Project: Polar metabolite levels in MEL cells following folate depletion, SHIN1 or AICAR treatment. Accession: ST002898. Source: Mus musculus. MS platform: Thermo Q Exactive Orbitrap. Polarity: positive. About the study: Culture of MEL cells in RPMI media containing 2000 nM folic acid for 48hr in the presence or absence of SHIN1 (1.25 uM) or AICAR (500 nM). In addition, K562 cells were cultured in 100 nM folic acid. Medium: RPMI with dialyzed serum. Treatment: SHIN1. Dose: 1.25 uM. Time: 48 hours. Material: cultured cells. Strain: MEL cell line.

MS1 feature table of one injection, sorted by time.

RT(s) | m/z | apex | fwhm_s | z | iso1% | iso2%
229 | 476.104 | 3.7e5 | 11 | - | - | -
229 | 271.075 | 3.2e5 | 10 | - | - | -
229 | 124.039 | 3.1e5 | 19 | - | - | -
229 | 799.669 | 3.1e5 | 51 | - | - | -
229 | 707.542 | 2.8e5 | 24 | - | - | -
229 | 269.046 | 2.7e5 | 11 | - | - | -
230 | 412.109 | 6.7e5 | 17 | - | - | -
231 | 131.034 | 2.1e6 | 10 | - | - | -
231 | 125.071 | 2.0e6 | 13 | - | - | -
231 | 262.092 | 1.8e6 | 18 | 1 | 13 | -
231 | 234.134 | 4.4e5 | 37 | - | - | -
231 | 128.107 | 4.0e5 | 32 | - | - | -
231 | 229.155 | 3.8e5 | 19 | - | - | -
231 | 121.040 | 3.7e5 | 20 | - | - | -
231 | 241.093 | 3.5e5 | 9 | - | - | -
231 | 198.088 | 2.9e5 | 24 | - | - | -
231 | 129.066 | 2.7e5 | 11 | - | - | -
231 | 374.124 | 2.4e5 | 11 | - | - | -
232 | 145.061 | 6.4e5 | 13 | - | - | -
232 | 242.114 | 4.6e5 | 31 | - | - | -
232 | 113.024 | 4.6e5 | 10 | - | - | -
232 | 342.140 | 3.7e5 | 16 | - | - | -
232 | 332.096 | 2.8e5 | 17 | - | - | -
232 | 186.040 | 2.7e5 | 13 | - | - | -
232 | 212.056 | 2.6e5 | 14 | - | - | -
232 | 343.094 | 2.6e5 | 10 | - | - | -
232 | 154.045 | 2.5e5 | 9 | - | - | -
232 | 199.181 | 2.2e5 | 29 | - | - | -
234 | 150.113 | 2.0e6 | 14 | - | - | -
234 | 203.067 | 1.4e6 | 16 | - | - | -
234 | 201.051 | 1.3e6 | 23 | - | - | -
234 | 186.076 | 1.2e6 | 20 | - | - | -
234 | 174.076 | 1.2e6 | 14 | - | - | -
234 | 375.121 | 1.1e6 | 11 | 1 | 12 | -
234 | 241.082 | 6.3e5 | 20 | - | - | -
234 | 256.093 | 6.0e5 | 34 | - | - | -
234 | 230.066 | 5.2e5 | 27 | - | - | -
234 | 746.570 | 5.1e5 | 37 | - | - | -
234 | 339.345 | 4.3e5 | 22 | - | - | -
234 | 787.667 | 4.1e5 | 47 | - | - | -
234 | 216.051 | 4.1e5 | 23 | - | - | -
234 | 361.105 | 4.0e5 | 7 | - | - | -
234 | 146.981 | 3.8e5 | 26 | - | - | -
234 | 526.141 | 3.5e5 | 13 | 1 | 11 | -
234 | 184.072 | 3.4e5 | 24 | - | - | -
234 | 772.585 | 3.4e5 | 27 | - | - | -
234 | 770.606 | 3.1e5 | 24 | - | - | -
234 | 177.087 | 3.0e5 | 40 | - | - | -
234 | 116.071 | 2.9e5 | 19 | - | - | -
234 | 200.103 | 2.9e5 | 33 | - | - | -
234 | 188.019 | 2.6e5 | 16 | - | - | -
234 | 447.106 | 2.2e5 | 10 | 1 | 12 | -
234 | 321.056 | 1.7e6 | 13 | - | - | -
235 | 185.056 | 1.9e6 | 23 | - | - | -
235 | 218.080 | 1.1e6 | 14 | - | - | -
235 | 320.059 | 5.0e5 | 11 | - | - | -
235 | 808.585 | 3.8e5 | 37 | - | - | -
235 | 209.103 | 2.7e5 | 24 | - | - | -
235 | 721.594 | 2.7e5 | 20 | - | - | -
235 | 224.103 | 2.2e5 | 13 | - | - | -
237 | 220.045 | 5.4e5 | 34 | - | - | -
237 | 279.159 | 4.3e5 | 26 | - | - | -
237 | 773.624 | 3.7e5 | 41 | - | - | -
237 | 441.144 | 3.7e5 | 9 | 1 | 12 | -
238 | 244.101 | 1.3e6 | 17 | - | - | -
238 | 153.066 | 1.1e6 | 22 | - | - | -
238 | 197.056 | 7.4e5 | 14 | - | - | -
238 | 104.107 | 4.1e5 | 34 | - | - | -
238 | 313.103 | 3.3e5 | 17 | 1 | 8 | -
238 | 266.103 | 3.0e5 | 18 | - | - | -
238 | 116.034 | 3.0e5 | 17 | - | - | -
238 | 255.038 | 3.0e5 | 7 | - | - | -
238 | 173.056 | 2.6e5 | 20 | - | - | -
238 | 244.082 | 2.5e5 | 9 | - | - | -
239 | 250.092 | 1.8e6 | 36 | - | - | -
239 | 171.040 | 1.6e6 | 33 | - | - | -
239 | 215.067 | 1.5e6 | 36 | - | - | -
239 | 248.077 | 1.4e6 | 24 | - | - | -
239 | 404.147 | 1.3e6 | 11 | 1 | 20 | -
239 | 228.062 | 1.1e6 | 34 | - | - | -
239 | 144.982 | 8.4e5 | 34 | - | - | -
239 | 338.125 | 4.9e5 | 21 | - | - | -
239 | 225.087 | 4.4e5 | 33 | - | - | -
239 | 403.151 | 4.0e5 | 11 | - | - | -
239 | 785.589 | 3.7e5 | 33 | - | - | -
239 | 285.061 | 3.4e5 | 23 | - | - | -
239 | 266.025 | 3.4e5 | 18 | - | - | -
239 | 272.124 | 3.3e5 | 43 | - | - | -
239 | 702.543 | 2.8e5 | 20 | - | - | -
239 | 272.076 | 2.6e5 | 33 | - | - | -
239 | 774.600 | 2.6e5 | 29 | - | - | -
239 | 704.522 | 2.5e5 | 27 | - | - | -
239 | 157.025 | 2.5e5 | 10 | - | - | -
239 | 246.061 | 2.4e5 | 26 | - | - | -
239 | 316.066 | 2.3e5 | 26 | - | - | -
239 | 204.051 | 2.3e5 | 30 | - | - | -
241 | 238.092 | 1.1e6 | 23 | - | - | -
241 | 166.071 | 2.3e5 | 11 | - | - | -
241 | 812.673 | 2.3e5 | 14 | - | - | -
242 | 234.061 | 9.2e5 | 41 | - | - | -
242 | 343.114 | 6.2e5 | 20 | 1 | 24 | -
242 | 330.082 | 3.9e5 | 51 | - | - | -
242 | 207.088 | 3.2e5 | 17 | - | - | -
242 | 409.127 | 3.1e5 | 17 | 1 | 11 | -
242 | 394.146 | 2.6e5 | 14 | - | - | -
242 | 158.009 | 2.5e5 | 9 | - | - | -
242 | 375.104 | 2.4e5 | 23 | - | - | -
242 | 328.124 | 2.4e5 | 39 | - | - | -
242 | 158.045 | 2.3e5 | 10 | - | - | -
244 | 180.078 | 1.9e6 | 20 | - | - | -
244 | 213.087 | 1.5e6 | 27 | - | - | -
244 | 648.629 | 2.3e5 | 21 | - | - | -
244 | 508.147 | 2.3e5 | 17 | - | - | -
245 | 99.055 | 1.5e6 | 7 | - | - | -
245 | 180.094 | 1.3e6 | 16 | - | - | -
245 | 253.111 | 6.6e5 | 18 | 1 | 29 | -
245 | 339.112 | 6.1e5 | 26 | - | - | -
245 | 74.060 | 3.2e5 | 20 | - | - | -
245 | 213.051 | 2.6e5 | 20 | - | - | -
245 | 172.117 | 2.4e5 | 6 | - | - | -
245 | 229.097 | 2.3e5 | 13 | - | - | -
247 | 249.108 | 2.0e6 | 27 | - | - | -
247 | 115.050 | 7.0e5 | 13 | - | - | -
247 | 72.044 | 6.4e5 | 16 | - | - | -
247 | 231.061 | 4.8e5 | 27 | - | - | -
247 | 180.067 | 4.1e5 | 13 | - | - | -
247 | 114.055 | 3.9e5 | 58 | - | - | -
247 | 274.090 | 3.8e5 | 15 | - | - | -
247 | 146.165 | 2.4e5 | 19 | - | - | -
248 | 367.152 | 1.5e6 | 19 | - | - | -
248 | 274.104 | 1.2e6 | 20 | 1 | 14 | -
248 | 219.114 | 1.0e6 | 21 | - | - | -
248 | 114.092 | 6.6e5 | 26 | - | - | -
248 | 202.035 | 4.5e5 | 36 | - | - | -
248 | 362.038 | 3.4e5 | 17 | - | - | -
248 | 132.077 | 3.1e5 | 11 | - | - | -
248 | 139.087 | 2.7e5 | 33 | - | - | -
250 | 206.083 | 1.5e6 | 26 | - | - | -
250 | 181.084 | 1.2e6 | 34 | - | - | -
250 | 229.082 | 1.1e6 | 63 | - | - | -
250 | 203.103 | 1.0e6 | 19 | - | - | -
250 | 227.103 | 8.2e5 | 29 | - | - | -
250 | 202.069 | 8.0e5 | 23 | - | - | -
250 | 95.024 | 7.5e5 | 14 | - | - | -
250 | 366.156 | 5.0e5 | 15 | - | - | -
250 | 205.087 | 4.3e5 | 24 | - | - | -
250 | 88.039 | 3.3e5 | 46 | - | - | -
250 | 745.594 | 2.8e5 | 37 | - | - | -
250 | 391.175 | 2.7e5 | 30 | - | - | -
250 | 179.093 | 2.4e5 | 14 | - | - | -
251 | 348.093 | 1.0e6 | 47 | - | - | -
251 | 283.064 | 9.0e5 | 22 | - | - | -
251 | 72.044 | 6.0e5 | 19 | - | - | -
251 | 113.035 | 3.5e5 | 13 | - | - | -
251 | 227.066 | 2.6e5 | 27 | - | - | -
251 | 265.119 | 2.3e5 | 9 | - | - | -
252 | 180.095 | 2.1e6 | 21 | - | - | -
252 | 87.052 | 1.6e6 | 14 | - | - | -
252 | 81.045 | 1.4e6 | 13 | - | - | -
252 | 380.048 | 3.6e5 | 11 | - | - | -
252 | 206.102 | 2.5e5 | 20 | - | - | -
252 | 390.105 | 2.3e5 | 11 | - | - | -
254 | 472.110 | 9.6e5 | 13 | 1 | 17 | -
254 | 226.119 | 9.5e5 | 24 | - | - | -
254 | 471.113 | 4.7e5 | 10 | - | - | -
254 | 390.118 | 4.7e5 | 11 | - | - | -
254 | 258.109 | 4.6e5 | 17 | - | - | -
254 | 180.073 | 4.4e5 | 11 | - | - | -
254 | 180.066 | 3.5e5 | 16 | - | - | -
254 | 440.157 | 2.7e5 | 9 | 1 | 36 | -
254 | 128.034 | 2.4e5 | 9 | - | - | -
255 | 314.092 | 9.8e5 | 19 | - | - | -
255 | 216.098 | 9.6e5 | 29 | - | - | -
255 | 180.151 | 7.0e5 | 31 | - | - | -
255 | 385.150 | 6.4e5 | 9 | - | - | -
255 | 180.101 | 4.3e5 | 14 | - | - | -
255 | 489.124 | 3.6e5 | 10 | - | - | -
255 | 285.044 | 2.5e5 | 14 | - | - | -
255 | 123.040 | 2.5e5 | 33 | - | - | -
255 | 367.140 | 1.2e6 | 15 | - | - | -
255 | 548.200 | 8.8e5 | 9 | 1 | 23 | -
255 | 490.121 | 7.3e5 | 9 | 1 | 16 | -
257 | 181.071 | 1.9e6 | 13 | - | - | -
257 | 307.026 | 6.8e5 | 14 | 1 | 18 | -
257 | 340.135 | 6.5e5 | 12 | 1 | 4 | -
257 | 276.072 | 5.8e5 | 25 | - | - | -
257 | 162.059 | 5.6e5 | 14 | - | - | -
257 | 224.094 | 5.0e5 | 13 | - | - | -
257 | 183.094 | 3.1e5 | 29 | - | - | -
257 | 547.204 | 2.9e5 | 5 | - | - | -
257 | 84.044 | 2.8e5 | 46 | - | - | -
257 | 345.147 | 2.3e5 | 7 | - | - | -
257 | 369.120 | 2.3e5 | 9 | - | - | -
257 | 391.102 | 5.9e5 | 9 | 1 | 8 | -
257 | 306.030 | 2.3e5 | 9 | - | - | -
258 | 257.077 | 1.8e6 | 27 | - | - | -
258 | 163.060 | 1.7e6 | 13 | - | - | -
258 | 149.045 | 1.0e6 | 11 | - | - | -
258 | 301.075 | 8.3e5 | 14 | - | - | -
258 | 287.088 | 7.4e5 | 21 | - | - | -
